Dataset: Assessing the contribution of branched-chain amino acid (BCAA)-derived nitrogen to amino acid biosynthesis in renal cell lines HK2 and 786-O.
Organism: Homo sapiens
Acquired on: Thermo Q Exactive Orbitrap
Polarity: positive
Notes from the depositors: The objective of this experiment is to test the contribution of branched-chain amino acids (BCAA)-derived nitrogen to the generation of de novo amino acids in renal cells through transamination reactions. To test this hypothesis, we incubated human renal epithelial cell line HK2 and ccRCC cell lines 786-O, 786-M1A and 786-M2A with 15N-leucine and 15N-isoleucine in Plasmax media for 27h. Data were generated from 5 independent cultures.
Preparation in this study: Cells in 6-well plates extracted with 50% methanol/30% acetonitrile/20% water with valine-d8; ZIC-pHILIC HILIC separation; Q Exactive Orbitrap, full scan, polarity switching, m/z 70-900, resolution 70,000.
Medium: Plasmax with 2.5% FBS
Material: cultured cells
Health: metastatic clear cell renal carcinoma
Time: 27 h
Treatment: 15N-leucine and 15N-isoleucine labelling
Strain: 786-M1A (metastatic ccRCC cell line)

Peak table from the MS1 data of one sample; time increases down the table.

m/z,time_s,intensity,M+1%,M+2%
198.010,403,3.7e5,-,-
722.013,403,3.5e5,-,-
212.084,403,2.5e5,-,-
504.010,403,2.0e5,-,-
114.066,403,1.4e5,-,-
417.553,403,9.6e4,-,-
97.039,403,9.6e4,-,-
392.050,403,8.6e4,-,-
139.017,403,8.3e4,-,-
212.086,404,2.1e5,-,-
212.063,404,1.3e5,-,-
106.086,404,1.1e5,-,-
612.179,404,9.7e4,-,-
237.169,404,9.4e4,-,-
451.007,404,9.3e4,-,-
155.106,404,8.9e4,-,-
191.127,404,8.8e4,-,-
611.182,405,1.2e5,-,-
313.982,405,1.2e5,-,-
396.007,405,9.8e4,-,-
449.010,405,8.9e4,-,-
158.096,405,8.1e4,-,-
114.127,407,2.6e5,-,-
79.007,407,2.2e5,-,-
364.340,407,1.1e5,-,-
102.127,408,3.9e5,-,-
380.046,408,9.4e4,-,-
290.001,408,9.2e4,-,-
155.046,408,8.2e4,-,-
102.091,409,5.5e5,-,-
714.025,409,3.4e5,-,-
337.049,409,1.4e5,-,-
164.136,409,8.5e4,-,-
656.067,411,5.4e5,-,-
452.393,411,1.5e5,-,-
232.042,411,1.4e5,-,-
170.096,411,1.2e5,-,-
79.671,411,1.2e5,-,-
439.381,411,1.1e5,-,-
257.148,411,1.1e5,-,-
234.133,411,1.1e5,-,-
181.998,411,8.3e4,-,-
215.022,411,8.3e4,-,-
181.037,412,2.9e5,-,-
506.007,412,1.4e5,-,-
666.052,412,1.2e5,-,-
230.045,412,1.1e5,-,-
449.046,412,8.5e4,-,-
601.066,413,1.9e5,-,-
165.113,413,1.3e5,-,-
300.200,413,1.1e5,-,-
141.091,413,9.1e4,-,-
179.040,414,9.3e5,-,-
662.058,414,7.0e5,-,-
720.016,414,5.5e5,-,-
664.055,414,3.4e5,-,-
724.010,414,1.7e5,-,-
79.673,414,1.4e5,-,-
472.554,414,1.3e5,-,-
365.549,414,1.3e5,-,-
557.050,414,1.1e5,-,-
312.546,414,9.8e4,-,-
718.019,416,7.1e5,-,-
550.061,416,6.2e5,-,-
343.004,416,2.4e5,-,-
339.046,416,2.3e5,-,-
408.367,416,1.7e5,-,-
162.083,416,1.4e5,-,-
552.557,416,1.4e5,40,-
394.046,416,1.1e5,-,-
553.056,417,7.3e5,-,-
716.022,417,5.8e5,-,-
720.052,417,2.5e5,-,-
79.005,417,2.3e5,-,-
604.061,417,1.8e5,-,-
502.013,417,1.6e5,-,-
78.785,417,1.4e5,-,-
654.069,417,1.4e5,-,-
548.063,417,1.3e5,-,-
78.784,417,1.1e5,-,-
558.049,417,1.1e5,-,-
151.111,417,8.5e4,-,-
450.046,418,8.4e5,-,-
551.059,418,6.6e5,-,-
505.046,418,4.8e5,-,-
162.129,418,3.1e5,-,-
447.049,418,2.9e5,-,-
79.227,418,2.9e5,-,-
452.043,418,2.8e5,-,-
79.451,418,2.6e5,-,-
549.062,418,2.0e5,-,-
420.549,418,1.9e5,-,-
144.065,418,1.7e5,-,-
341.043,418,1.6e5,-,-
507.043,418,1.3e5,-,-
177.043,420,8.2e5,-,-
395.046,420,6.4e5,-,-
79.229,420,3.5e5,-,-
156.983,420,2.6e5,-,-
289.040,420,2.5e5,-,-
79.449,420,2.3e5,-,-
345.001,420,2.2e5,-,-
341.007,420,1.6e5,-,-
495.061,421,1.1e6,-,-
442.058,421,1.0e6,-,-
605.061,421,1.0e6,26,-
609.055,421,6.7e5,-,-
603.064,421,6.6e5,-,-
445.052,421,3.2e5,-,-
79.007,421,2.8e5,-,-
419.550,421,2.1e5,-,-
397.043,421,1.9e5,-,-
471.555,421,1.5e5,-,-
398.004,421,1.4e5,-,-
104.070,422,1.1e6,-,-
660.061,422,9.6e5,-,-
287.042,422,8.2e5,-,-
283.048,422,7.6e5,-,-
389.055,422,5.3e5,-,-
337.050,422,1.7e5,-,-
611.052,423,3.1e5,-,-
500.052,423,2.1e5,-,-
162.155,423,1.7e5,-,-
122.081,425,7.4e5,-,-
157.024,426,3.5e5,-,-
302.070,426,2.3e5,-,-
87.044,426,1.0e5,-,-
101.059,427,1.0e5,-,-
91.054,427,1.0e5,-,-
119.049,428,1.1e6,-,-
147.044,428,9.9e5,-,-
126.136,428,9.1e5,-,-
261.089,428,5.9e5,-,-
333.029,428,5.8e5,-,-
95.049,428,1.4e5,-,-
203.052,430,7.1e5,-,-
121.064,430,1.3e5,-,-
98.984,431,6.1e5,-,-
149.023,431,6.1e5,-,-
156.138,431,4.4e5,-,-
195.122,431,3.7e5,-,-
327.157,431,3.3e5,-,-
223.107,431,3.2e5,-,-
157.097,431,3.1e5,-,-
81.044,431,2.9e5,-,-
174.033,431,2.9e5,-,-
80.049,431,1.0e5,-,-
165.119,432,5.6e5,-,-
85.027,432,1.5e5,-,-
97.039,432,8.3e4,-,-
163.093,433,3.5e5,-,-
193.143,433,3.4e5,-,-
262.143,433,2.6e5,-,-
390.987,433,1.5e5,-,-
226.044,435,3.6e5,-,-
380.335,435,3.0e5,-,-
103.039,436,9.0e5,-,-
162.078,436,7.5e5,-,-
391.282,436,4.4e5,-,-
139.017,436,3.6e5,-,-
496.419,436,1.5e5,-,-
151.096,437,3.6e5,-,-
172.096,437,3.4e5,-,-
161.944,439,4.5e5,-,-
247.166,439,1.7e5,-,-
116.057,439,9.0e4,-,-
162.087,440,9.4e5,-,-
162.070,440,4.2e5,-,-
512.413,440,2.6e5,-,-
250.050,440,2.4e5,-,-
162.139,441,1.0e6,-,-
400.243,441,2.8e5,-,-
162.095,444,1.1e6,-,-
88.075,444,6.8e5,-,-
234.133,444,2.2e5,-,-
98.984,445,6.8e5,-,-
260.221,445,2.2e5,-,-
162.138,446,9.6e5,-,-
537.164,446,2.7e5,-,-
160.133,446,2.6e5,-,-
452.393,446,2.3e5,-,-
253.179,446,2.2e5,-,-
610.181,446,2.0e5,-,-
388.225,446,1.9e5,-,-
262.123,446,1.9e5,-,-
116.074,446,1.6e5,-,-
270.957,448,2.5e5,-,-
424.361,448,2.1e5,-,-
331.010,448,8.4e4,-,-
108.080,449,2.6e5,-,-
380.335,449,2.5e5,-,-
139.049,449,2.1e5,-,-
116.066,449,1.5e5,-,-
123.055,450,3.3e5,-,-
289.255,450,1.9e5,-,-
82.052,450,1.7e5,-,-
134.081,450,1.4e5,-,-
167.106,450,1.4e5,-,-
350.325,452,2.2e5,-,-
556.440,452,1.6e5,-,-
138.066,452,1.4e5,-,-
344.226,452,1.3e5,-,-
612.180,452,1.2e5,-,-
444.067,452,1.1e5,-,-
204.086,453,3.0e5,-,-
272.954,453,1.3e5,-,-
155.117,453,1.3e5,-,-
141.091,453,1.2e5,-,-
496.419,454,1.8e5,-,-
292.034,454,9.3e4,-,-
98.984,457,6.1e5,-,-
191.163,457,2.5e5,-,-
147.022,457,1.6e5,-,-
327.157,457,1.2e5,-,-
270.180,457,1.0e5,-,-
100.039,457,8.6e4,-,-
144.101,458,6.7e5,-,-
262.143,458,1.9e5,-,-
306.253,458,1.4e5,-,-
614.481,458,1.1e5,-,-
168.122,458,1.1e5,-,-
247.226,458,9.2e4,-,-
540.445,459,1.1e5,-,-
172.169,459,8.5e4,-,-
260.185,459,8.1e4,-,-
336.309,460,1.4e5,-,-
430.070,462,2.4e5,-,-
162.129,462,1.5e5,-,-
172.152,462,9.3e4,-,-
419.314,462,9.1e4,-,-
241.154,463,1.0e6,-,-
276.195,463,6.3e5,-,-
298.096,463,2.1e5,-,-
250.987,463,1.9e5,-,-
183.101,463,1.3e5,-,-
188.127,463,1.2e5,-,-
215.022,463,8.6e4,-,-
584.471,463,8.3e4,-,-
247.078,464,6.4e5,-,-
342.201,464,3.7e5,21,-
246.094,464,2.5e5,-,-
432.067,464,2.2e5,-,-
145.097,464,1.7e5,-,-
240.170,464,1.6e5,-,-
101.059,464,1.5e5,-,-
193.133,464,1.5e5,-,-
434.064,464,9.9e4,-,-
153.090,464,9.6e4,-,-
118.065,464,8.9e4,-,-
290.185,464,8.3e4,-,-
309.041,464,8.3e4,-,-
84.044,466,1.1e6,-,-
212.084,466,1.7e5,-,-
276.065,466,1.1e5,-,-
225.134,466,9.9e4,-,-
109.064,467,8.9e4,-,-
148.034,467,8.3e4,-,-
102.127,468,3.8e5,-,-
302.146,468,1.5e5,-,-
163.053,468,1.4e5,-,-
390.283,468,1.2e5,-,-
80.049,468,1.1e5,-,-
100.075,469,2.4e5,-,-
177.054,469,2.3e5,-,-
408.367,469,1.8e5,32,-
257.148,469,1.8e5,-,-
155.106,469,1.0e5,-,-
155.129,469,8.1e4,-,-
140.010,471,3.5e5,-,-
188.034,471,1.8e5,-,-
166.053,472,9.8e5,-,-
300.200,472,1.0e5,-,-
154.086,472,8.8e4,-,-
122.060,474,8.8e4,-,-
98.984,476,7.3e5,-,-
88.075,476,6.3e5,-,-
313.175,476,3.1e5,-,-
127.086,476,1.9e5,-,-
200.200,476,1.2e5,-,-
277.088,477,9.3e5,-,-
202.180,478,1.6e5,-,-
170.096,478,1.2e5,-,-
148.096,479,2.3e5,-,-
335.156,479,2.3e5,-,-
343.233,479,1.5e5,-,-
269.039,481,1.9e5,-,-
129.077,481,1.3e5,-,-
228.122,481,1.2e5,-,-
304.299,481,9.5e4,-,-
174.991,482,2.1e5,-,-
107.070,482,1.4e5,-,-
291.020,482,1.2e5,-,-
112.069,482,1.1e5,-,-
151.111,482,9.6e4,-,-
304.211,483,8.7e4,-,-
197.089,485,2.4e5,-,-
278.092,485,1.0e5,-,-
175.107,486,1.1e6,9,-
132.065,486,9.7e4,-,-
162.106,487,2.2e5,-,-
256.165,487,2.0e5,-,-
130.086,488,2.1e5,-,-
84.044,491,1.1e6,-,-
98.984,491,6.4e5,-,-
112.050,492,9.2e4,-,-
288.224,493,5.2e5,-,-
162.106,493,1.4e5,-,-
235.153,495,9.5e4,-,-
301.140,495,8.4e4,-,-
338.265,496,1.1e5,-,-
144.065,496,8.5e4,-,-
98.984,497,6.6e5,-,-
89.059,497,1.1e5,-,-
109.101,498,1.2e5,-,-
187.998,498,1.1e5,-,-
350.986,498,1.1e5,-,-
371.112,500,8.3e4,-,-
344.090,501,2.5e5,-,-
309.202,502,4.1e5,15,-
280.164,502,2.4e5,-,-
151.032,502,1.7e5,-,-
223.096,502,1.5e5,-,-
168.945,502,1.5e5,-,-
84.044,504,1.0e6,-,-
405.198,504,2.5e5,-,-
348.988,504,1.1e5,-,-
277.198,505,1.4e5,-,-
144.927,505,1.1e5,-,-
98.984,506,6.1e5,-,-
190.049,506,1.7e5,-,-
275.257,506,1.3e5,-,-
158.096,506,1.0e5,-,-
202.921,506,9.9e4,-,-
88.050,506,9.7e4,-,-
263.073,507,5.0e5,-,-
117.065,507,1.1e5,-,-
254.172,509,9.3e4,-,-
240.107,510,1.5e5,-,-
383.216,511,1.2e5,-,-
212.124,511,1.1e5,-,-
252.996,512,5.8e5,-,-
234.917,512,2.8e5,-,-
274.909,512,1.5e5,-,-
316.187,512,1.4e5,-,-
189.073,512,9.9e4,-,-
413.264,515,1.2e5,-,-
173.080,515,9.1e4,-,-
115.094,516,1.9e5,-,-
203.052,518,9.1e5,7,-
88.075,518,6.3e5,-,-
98.984,518,6.3e5,-,-
332.184,519,4.1e5,-,-
239.148,519,1.7e5,-,-
204.123,519,1.4e5,-,-
244.078,520,2.3e5,-,-
310.234,521,3.4e5,-,-
180.044,521,2.2e5,-,-
323.158,521,1.1e5,-,-
121.068,524,8.6e5,-,-
269.993,524,1.4e5,-,-
191.127,524,8.6e4,-,-
305.068,525,1.9e5,-,-
406.201,525,9.4e4,-,-
209.153,525,8.8e4,-,-
164.029,526,5.5e5,-,-
120.060,526,9.7e4,-,-
348.027,526,9.3e4,-,-
88.075,528,7.1e5,-,-
98.984,528,6.7e5,-,-
375.116,528,3.5e5,-,-
120.069,528,1.9e5,-,-
234.086,528,1.1e5,-,-
120.071,528,8.2e4,-,-
172.115,529,9.1e5,7,-
232.190,529,2.6e5,-,-
311.025,529,2.2e5,-,-
120.060,529,2.1e5,-,-
146.081,529,1.5e5,-,-
406.130,530,5.3e5,13,-
198.185,530,2.1e5,-,-
274.091,530,1.9e5,-,-
446.065,530,1.5e5,-,-
212.079,530,1.3e5,-,-
129.065,530,1.1e5,-,-
202.107,530,9.6e4,-,-
212.011,530,9.4e4,-,-
116.107,530,8.3e4,-,-
445.163,531,1.0e6,16,-
385.127,531,9.7e5,-,-
330.007,531,9.6e5,-,-
169.985,531,8.3e5,-,-
275.102,531,7.7e5,11,-
193.094,531,5.1e5,-,-
332.998,531,3.5e5,-,-
136.112,531,3.1e5,-,-
316.981,531,3.1e5,-,-
386.124,531,3.0e5,-,-
161.091,531,2.8e5,-,-
146.165,531,2.1e5,-,-
358.196,531,2.1e5,-,-
